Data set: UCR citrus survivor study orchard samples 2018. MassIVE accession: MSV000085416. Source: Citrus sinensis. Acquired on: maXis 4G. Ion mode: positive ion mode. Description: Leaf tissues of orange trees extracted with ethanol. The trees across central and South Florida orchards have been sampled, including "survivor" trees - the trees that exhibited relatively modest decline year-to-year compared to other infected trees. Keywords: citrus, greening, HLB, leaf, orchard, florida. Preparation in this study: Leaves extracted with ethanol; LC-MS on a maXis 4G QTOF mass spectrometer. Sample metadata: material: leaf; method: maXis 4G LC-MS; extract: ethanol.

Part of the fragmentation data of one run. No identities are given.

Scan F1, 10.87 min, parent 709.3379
peak_mz            RelativeIntensity
-------------------------------------
153.0501           28
199.0806           21
201.1635           21
203.0343           63
215.0687           23
229.0811           35
243.0646           36
259.0939           31
260.2341           24
281.0889           38
313.1146           23
334.1524           26
343.1464           23
349.1949           22
617.4199           21
639.2625           33
707.5038           100
709.3439           90

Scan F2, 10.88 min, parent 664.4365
peak_mz            RelativeIntensity
-------------------------------------
149.0961           3
203.1832           3
217.1217           3
261.1490           3
337.2675           3
345.2381           4
349.1997           17
350.2033           5
389.2297           4
403.1964           4
405.2231           7
406.2280           6
409.2435           4
653.9443           3
661.4644           99
661.9501           5
662.4689           53
664.4376           100

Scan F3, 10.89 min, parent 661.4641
peak_mz            RelativeIntensity
-------------------------------------
133.0983           3
161.1341           2
177.1182           3
191.0681           3
257.2188           2
313.2704           4
335.1210           4
349.1985           17
403.1870           9
405.2248           12
406.2390           3
455.3200           2
522.4843           2
601.4228           3
610.4484           2
658.4750           2
659.4521           23
661.4662           100

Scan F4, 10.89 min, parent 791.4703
peak_mz            RelativeIntensity
-------------------------------------
150.0642           7
161.1336           9
217.1203           100
250.1564           7
315.1578           45
316.1579           12
331.2644           8
335.2593           9
357.1728           16
369.2100           8
386.2108           23
387.2052           10
411.2526           9
455.2751           7
551.3036           7
788.4919           7
789.5276           8
791.4617           20

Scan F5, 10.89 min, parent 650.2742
peak_mz            RelativeIntensity
-------------------------------------
111.1168           26
123.0446           33
171.1073           25
226.0866           36
254.0809           62
313.2700           31
336.1264           27
339.2874           33
566.1833           33
581.1986           86
582.2208           38
617.4490           31
629.4601           28
647.3123           33
647.4549           54
648.3000           27
648.4574           47
650.2735           100

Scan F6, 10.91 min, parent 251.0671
peak_mz            RelativeIntensity
-------------------------------------
93.0676            7
113.1242           15
128.1415           9
147.1275           11
152.0551           11
164.9737           8
167.1488           12
193.0911           4
195.0638           12
205.0784           11
208.9759           12
220.1018           7
234.1279           15
248.1505           5
251.0656           100

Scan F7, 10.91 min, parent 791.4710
peak_mz            RelativeIntensity
-------------------------------------
217.1194           100
218.1191           12
229.0800           6
233.1135           6
235.1305           6
250.1629           6
260.1384           8
315.1563           72
316.1571           7
335.2557           6
357.1721           13
369.2076           10
385.1904           6
386.2073           27
387.2107           25
411.2521           15
412.2562           12
789.4902           6

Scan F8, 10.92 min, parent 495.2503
peak_mz            RelativeIntensity
-------------------------------------
85.9957            1
140.9866           1
179.0680           1
197.0827           1
237.1036           1
252.1801           1
265.0833           2
267.0963           2
311.1461           2
335.1243           47
335.8319           1
336.1277           19
354.1387           1
394.2597           1
479.3750           1
493.2487           1
493.3887           2
495.2517           100

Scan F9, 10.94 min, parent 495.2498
peak_mz            RelativeIntensity
-------------------------------------
105.0676           7
109.0995           4
121.0622           5
190.0951           4
195.0863           4
249.1193           4
259.1039           5
265.0852           7
267.0975           14
268.1086           6
313.2830           5
335.1250           63
336.1285           33
341.9739           4
443.2778           4
493.3489           5
493.3858           5
495.2510           100

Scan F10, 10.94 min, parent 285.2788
peak_mz            RelativeIntensity
-------------------------------------
81.0686            10
85.1038            13
87.0409            12
103.0764           14
109.0981           32
117.0903           13
119.0817           12
121.1020           10
155.0858           10
167.1427           10
177.1663           11
191.1473           10
199.1766           11
229.0854           22
265.2436           15
266.2522           14
267.2713           10
285.2804           100

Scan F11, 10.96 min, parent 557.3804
peak_mz            RelativeIntensity
-------------------------------------
185.1348           5
197.1250           4
215.1830           6
221.1146           16
267.2026           5
271.0963           5
322.1489           5
327.1586           5
339.1634           5
381.2095           14
381.2761           6
453.3419           12
539.4143           4
541.3521           5
555.2066           5
555.2880           10
555.3945           14
557.3809           100

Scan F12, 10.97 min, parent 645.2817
peak_mz            RelativeIntensity
-------------------------------------
95.0496            2
265.0831           19
266.0896           4
267.0889           2
333.2100           2
351.2433           1
389.2245           2
403.1877           25
404.1895           9
405.1940           3
419.3111           4
589.2068           2
607.4751           1
642.4299           3
642.9272           2
643.3546           2
643.4522           18
645.2845           100
